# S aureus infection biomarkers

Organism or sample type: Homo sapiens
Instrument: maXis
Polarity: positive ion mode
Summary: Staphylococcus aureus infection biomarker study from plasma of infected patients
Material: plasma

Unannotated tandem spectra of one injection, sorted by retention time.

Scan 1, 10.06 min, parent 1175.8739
peak_mz: 146.9806 184.0732 597.4841 721.4888 723.5001 758.5674 760.5949 780.5536 781.5521 782.5602 783.5875 808.5774 809.5938 810.5935
rel. int.: 16.3 100.0 10.0 8.7 6.8 6.4 11.4 36.5 8.7 16.1 6.2 11.6 8.5 9.9

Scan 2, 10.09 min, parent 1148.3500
peak_mz: 146.9800 184.0721 189.0927 721.4835 722.4831 723.5044 758.5799 759.5686 760.5878 761.6007 780.5516 781.5581 782.5741 783.5693
rel. int.: 9.6 100.0 3.8 10.1 7.6 6.8 14.6 7.1 8.0 3.8 22.4 8.3 10.7 4.1

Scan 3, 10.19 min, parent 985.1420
peak_mz: 133.0848 144.0759 145.0629 147.0493 177.1140 191.1736 287.1468 307.2634 308.2659 309.2759 310.2830 569.3223 981.4639 985.1361
rel. int.: 19.4 6.1 7.3 7.1 12.0 6.9 8.7 24.4 13.1 34.6 8.6 7.2 8.3 100.0

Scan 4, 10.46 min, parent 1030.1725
peak_mz: 191.0703 247.2291 309.2813 310.2845 429.0845 525.2791 569.3161 658.4683 701.4746 745.4995 1030.1677
rel. int.: 5.7 4.8 100.0 22.3 4.9 8.2 5.3 5.1 6.1 6.9 71.4

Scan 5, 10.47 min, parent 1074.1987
peak_mz: 147.0474 177.1124 189.0881 191.0741 265.2529 305.1627 309.2797 310.2849 311.2904 877.5753 1074.2031
rel. int.: 10.2 5.1 5.5 5.7 6.5 5.8 100.0 25.0 4.2 5.1 40.7

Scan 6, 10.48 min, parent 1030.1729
peak_mz: 109.0985 133.0853 145.0735 147.0472 177.1098 309.2792 310.2867 353.2965 393.2171 437.2469 481.2481 613.4357 745.5060 1030.1758
rel. int.: 3.6 6.4 3.5 7.4 4.2 81.6 22.7 4.0 3.7 5.1 5.4 4.0 4.5 100.0

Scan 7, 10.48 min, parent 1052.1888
peak_mz: 133.0844 145.0668 147.0470 177.1079 265.2577 305.1596 309.2769 310.2844 393.1763 481.2628 613.3486 657.4565 789.5716 1052.1880
rel. int.: 9.8 7.6 12.9 4.4 4.5 5.0 99.2 18.5 4.6 5.6 4.5 4.4 4.9 100.0

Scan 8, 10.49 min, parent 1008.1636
peak_mz: 125.1352 133.0837 147.0435 177.1102 305.1559 309.2797 310.2839 349.1786 437.2424 525.2930 701.5016 745.5181 1005.4544 1008.1623
rel. int.: 3.8 5.1 5.0 4.8 4.9 59.5 19.7 3.7 4.9 3.8 4.6 4.4 3.4 100.0

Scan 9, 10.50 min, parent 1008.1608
peak_mz: 97.0997 133.0845 191.0708 266.2479 305.1522 309.2785 310.2798 349.1847 481.2648 525.3865 613.4329 746.5184 1005.6642 1008.1602
rel. int.: 2.5 3.0 2.3 2.1 2.8 47.5 18.4 3.5 4.1 2.2 2.4 2.9 2.1 100.0

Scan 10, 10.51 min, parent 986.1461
peak_mz: 147.0471 283.2632 309.2282 309.2802 310.2856 349.1932 393.2201 481.2668 482.2757 525.2866 569.3169 745.5162 984.1196 986.1480
rel. int.: 4.7 2.3 3.5 56.1 10.8 3.2 2.5 2.1 2.7 3.6 2.3 2.5 2.9 100.0

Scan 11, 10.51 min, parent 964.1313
peak_mz: 133.0846 147.0488 177.1133 235.1043 265.2546 283.2642 307.2729 309.2800 310.2804 355.3085 613.3580 856.5494 962.1461 964.1341
rel. int.: 3.4 2.0 2.5 2.7 2.6 3.2 2.1 59.0 15.4 2.1 2.0 2.1 2.5 100.0

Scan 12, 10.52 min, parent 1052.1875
peak_mz: 133.0860 173.0759 177.1128 309.2802 310.2850 349.1906 438.2329 481.2667 569.3138 746.5243 790.5487 963.6244 1049.6418 1052.1863
rel. int.: 4.0 2.9 3.5 78.7 19.1 3.4 5.0 3.0 3.0 3.9 3.6 3.7 2.9 100.0

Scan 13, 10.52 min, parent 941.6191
peak_mz: 135.1152 147.0494 169.0294 199.0981 243.1189 305.1577 309.2784 310.2840 311.2870 353.3029 481.2611 613.4345 701.4946 941.6270
rel. int.: 3.3 3.9 4.6 3.3 6.7 3.5 96.0 25.3 5.0 3.5 3.9 3.9 5.9 100.0

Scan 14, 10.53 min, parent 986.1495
peak_mz: 177.1132 191.0721 305.1630 309.2795 310.2827 353.3064 393.2147 525.2874 950.6061 986.1484
rel. int.: 2.2 1.6 1.5 47.7 11.4 1.8 2.2 1.9 1.7 100.0

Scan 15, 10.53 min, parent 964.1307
peak_mz: 135.1164 147.0484 177.1098 247.2354 265.2563 283.2626 309.2784 310.2797 657.4661 746.5256 961.8575 962.1212 962.6291 964.1345
rel. int.: 1.5 1.7 2.0 1.9 3.1 2.8 48.4 10.2 2.0 1.8 1.5 1.6 2.4 100.0

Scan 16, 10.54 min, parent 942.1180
peak_mz: 121.1009 147.0453 159.0998 191.0739 217.1200 247.2413 265.2573 283.2647 309.2330 309.2791 310.2826 349.1834 481.2866 942.1208
rel. int.: 3.4 2.1 2.1 3.2 2.2 2.3 3.4 3.1 2.6 60.1 16.6 3.6 2.5 100.0

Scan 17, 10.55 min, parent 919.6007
peak_mz: 147.0490 247.2423 265.2519 283.2598 305.1608 309.2806 310.2792 311.2745 349.1820 437.2318 481.2542 569.3105 790.5070 919.6064
rel. int.: 5.2 2.6 4.2 4.0 3.9 58.7 13.1 3.1 2.6 2.7 4.2 2.6 2.8 100.0

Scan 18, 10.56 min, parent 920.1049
peak_mz: 133.0880 177.1064 265.2529 266.2606 287.1442 309.2795 310.2843 481.2538 525.3074 569.4173 683.4777 745.5217 790.5439 920.1084
rel. int.: 2.6 3.1 3.1 1.8 2.2 47.6 12.8 2.0 2.2 2.1 1.9 2.2 1.7 100.0

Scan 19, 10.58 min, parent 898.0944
peak_mz: 121.1009 149.1295 191.0785 265.2489 299.0687 305.1604 309.2397 309.2794 310.2776 349.1815 481.2631 613.4213 657.4725 898.0949
rel. int.: 2.9 2.9 3.0 4.1 2.5 2.6 3.0 57.1 15.5 2.6 3.4 2.8 2.6 100.0

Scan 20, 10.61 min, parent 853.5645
peak_mz: 121.1018 146.9832 177.1088 184.0693 306.1639 309.1936 309.2791 310.2420 310.2827 437.2391 853.5641
rel. int.: 8.0 16.8 6.5 5.9 5.5 7.0 80.7 7.2 12.3 6.7 100.0

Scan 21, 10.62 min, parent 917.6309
peak_mz: 133.0851 177.1120 247.2367 261.1253 265.2543 305.1572 309.2264 309.2790 310.2802 349.1846 393.2140 437.2361 481.2659 525.2797
rel. int.: 4.3 5.3 4.8 5.7 4.9 6.0 6.4 100.0 25.8 4.5 4.7 4.6 5.8 5.9

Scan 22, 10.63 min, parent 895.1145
peak_mz: 135.1185 147.0492 191.0795 247.2429 265.2527 309.2776 310.2506 310.2829 311.2972 437.2416 481.2556 613.4232 785.4141 809.5526
rel. int.: 6.3 4.7 4.6 6.8 5.3 100.0 5.0 35.7 5.7 4.5 7.6 4.3 5.6 6.1

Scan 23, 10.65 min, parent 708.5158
peak_mz: 184.0710 439.2001 440.2062 495.2698 496.2716 551.3345 552.2795 552.3322 553.3396 607.3903 608.3972 663.4573 664.4574 665.4649
rel. int.: 16.5 20.1 8.0 77.8 27.4 100.0 6.6 29.3 6.6 82.3 30.0 45.1 30.7 7.2

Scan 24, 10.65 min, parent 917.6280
peak_mz: 133.0887 147.0458 178.1076 199.0931 309.2782 310.2819 349.1823 525.2792 613.4463 785.3972
rel. int.: 6.6 5.2 5.8 5.2 100.0 24.9 5.9 4.9 5.7 4.8

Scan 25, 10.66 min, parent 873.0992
peak_mz: 265.2527 309.2788 310.2816 393.2161 437.2379 481.2624 525.2888 766.0093
rel. int.: 11.3 100.0 17.6 5.6 9.3 11.7 6.8 5.0

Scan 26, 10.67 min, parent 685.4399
peak_mz: 497.2788 685.4389
rel. int.: 0.6 100.0

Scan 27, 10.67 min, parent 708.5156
peak_mz: 184.0723 439.2051 495.2694 496.2753 551.2450 551.3315 552.3375 553.3378 607.3940 608.4005 609.4006 663.3989 663.4530 664.4627
rel. int.: 6.9 19.3 91.8 21.4 6.2 100.0 45.5 9.4 75.5 37.2 8.8 6.0 36.5 26.4

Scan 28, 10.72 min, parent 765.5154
peak_mz: 101.0692 120.9648 164.0062 184.0731 185.0748 186.0776 187.0761 765.5146
rel. int.: 14.6 4.7 3.9 100.0 12.0 9.2 3.2 4.6

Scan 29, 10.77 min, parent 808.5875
peak_mz: 146.9812 184.0733 603.5316 625.5236 626.5200 749.5077 750.5107 808.5823
rel. int.: 23.8 100.0 5.5 11.3 3.6 7.2 4.1 6.8

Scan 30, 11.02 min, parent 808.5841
peak_mz: 86.0944 146.9816 184.0730 185.0767 603.5369 625.5222 626.5219 749.5110 808.5835
rel. int.: 6.0 33.2 100.0 8.7 6.5 9.8 4.2 5.9 10.0

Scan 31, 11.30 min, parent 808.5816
peak_mz: 146.9808 184.0714 185.0741 603.5502 625.5148 626.5094 627.5489 749.5081 750.4882 753.0882 808.5842
rel. int.: 27.5 100.0 5.2 3.2 13.5 4.3 3.8 11.8 4.3 3.1 14.5

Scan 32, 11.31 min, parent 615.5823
peak_mz: 83.0602 559.5215 615.5848
rel. int.: 4.4 4.5 100.0

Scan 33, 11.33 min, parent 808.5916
peak_mz: 86.0977 146.9813 147.9851 164.9904 184.0728 185.0752 465.2353 603.5287 604.5411 605.5442 625.5256 749.4326 749.5130 750.5097
rel. int.: 4.7 37.7 3.6 3.6 100.0 4.5 4.2 4.5 6.9 3.7 16.7 3.7 6.4 10.6

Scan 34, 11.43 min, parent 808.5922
peak_mz: 95.0881 121.0973 146.9799 184.0739 185.0787 603.5430 623.5170 625.5197 626.5163 627.5084 749.5139 750.5171 751.5427
rel. int.: 3.5 3.9 31.8 100.0 4.0 11.4 4.0 17.1 4.7 4.1 7.2 4.4 3.9

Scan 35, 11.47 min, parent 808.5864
peak_mz: 146.9804 184.0743 185.0747 209.0849 604.5318 623.5162 625.5218 626.5257 627.5494 743.9977 749.5051 806.5750
rel. int.: 46.0 100.0 7.6 4.2 10.0 7.7 17.7 4.8 4.8 4.3 6.6 4.1

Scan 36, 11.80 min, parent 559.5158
peak_mz: 413.1487 559.5154
rel. int.: 4.6 100.0

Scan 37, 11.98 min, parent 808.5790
peak_mz: 124.9948 146.9813 184.0725 603.5391 623.4998 624.4661 625.5215 626.4988 627.5412 749.5112 750.5132 773.5171 780.5283 808.5856
rel. int.: 4.4 26.1 100.0 5.6 4.9 3.9 11.5 5.2 3.9 19.2 5.1 4.5 3.9 12.5

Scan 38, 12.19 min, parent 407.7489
peak_mz: 86.0945 124.9985 130.9985 140.9841 163.0142 170.9950 174.9891 181.0238 184.0722 185.0092 189.0042 191.0004 203.0194 335.1657
rel. int.: 19.6 54.6 20.1 19.0 93.8 21.4 33.1 26.7 100.0 39.8 61.6 24.5 23.9 35.4

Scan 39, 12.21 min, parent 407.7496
peak_mz: 86.0951 124.9982 130.9982 163.0146 170.9943 174.9876 181.0248 184.0723 185.0088 189.0040 199.0255 203.0209 333.1515 335.1656
rel. int.: 18.3 45.1 17.5 100.0 17.9 35.4 27.0 86.6 28.8 51.8 18.5 17.5 26.8 51.3

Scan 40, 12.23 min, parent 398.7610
peak_mz: 86.0943 124.9979 163.0132 181.0239 184.0714 216.9773 313.2039 319.1919 320.1942 321.2076 331.2160 337.2033 338.2075 339.2193
rel. int.: 6.1 10.9 21.0 5.3 13.2 5.2 11.6 38.6 5.9 7.1 17.7 100.0 16.9 28.3

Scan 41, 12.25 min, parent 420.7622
peak_mz: 124.9986 163.0135 181.0256 184.0732 189.0061 256.0025 321.2060 333.1486 335.1656 336.1680 339.2212 340.2228 367.1919 419.2553
rel. int.: 51.3 87.2 26.1 82.8 23.5 22.1 29.4 45.7 100.0 19.3 68.1 20.0 36.0 23.8

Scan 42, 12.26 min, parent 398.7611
peak_mz: 86.0946 124.9980 163.0132 184.0720 313.2047 319.1936 320.1986 321.2076 331.2153 337.2044 338.2069 339.2188 355.2134 357.2285
rel. int.: 7.7 16.2 24.8 13.9 13.8 38.0 6.2 8.1 18.6 100.0 17.2 31.4 6.6 5.6

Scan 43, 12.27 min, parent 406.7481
peak_mz: 86.0941 124.9982 163.0142 181.0242 184.0724 255.0669 256.0026 331.1353 333.1497 334.1618 335.1665 336.1670 351.1609 355.1926
rel. int.: 13.7 31.7 79.0 19.1 61.7 16.0 16.2 19.1 57.4 16.3 100.0 18.4 17.4 16.3

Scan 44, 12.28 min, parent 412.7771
peak_mz: 124.9980 163.0135 184.0726 256.0014 319.1945 320.1965 321.2145 337.2028 338.2063 339.2157 341.2376 345.2106 355.2120 359.2510
rel. int.: 14.2 17.2 18.9 10.5 33.9 9.4 7.4 100.0 18.6 14.3 6.5 7.4 11.1 10.0

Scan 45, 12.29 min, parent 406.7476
peak_mz: 86.0945 124.9985 163.0140 181.0249 184.0708 255.0688 256.0021 331.1348 333.1495 335.1657 336.1699 351.1610 353.1766 355.1934
rel. int.: 15.1 34.8 58.7 16.6 38.0 14.6 15.2 15.6 49.4 100.0 20.3 16.3 13.9 23.1

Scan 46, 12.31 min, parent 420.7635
peak_mz: 124.9973 163.0139 184.0710 256.0016 321.2076 333.1496 335.1653 336.1675 337.2055 339.2184 340.2195 353.1764 355.1947 367.1969
rel. int.: 59.6 100.0 50.9 20.1 34.2 42.3 95.2 23.0 20.7 71.3 19.7 24.8 30.2 35.7

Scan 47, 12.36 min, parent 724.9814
peak_mz: 582.0172 602.0243 637.9467 681.9472 683.9521 684.9512 685.9492 701.9620 702.9661 703.9594 704.9647 711.9543 713.9518 724.9865
rel. int.: 12.5 8.0 4.8 13.0 21.1 3.8 8.7 100.0 15.4 33.8 5.8 25.3 9.8 6.4
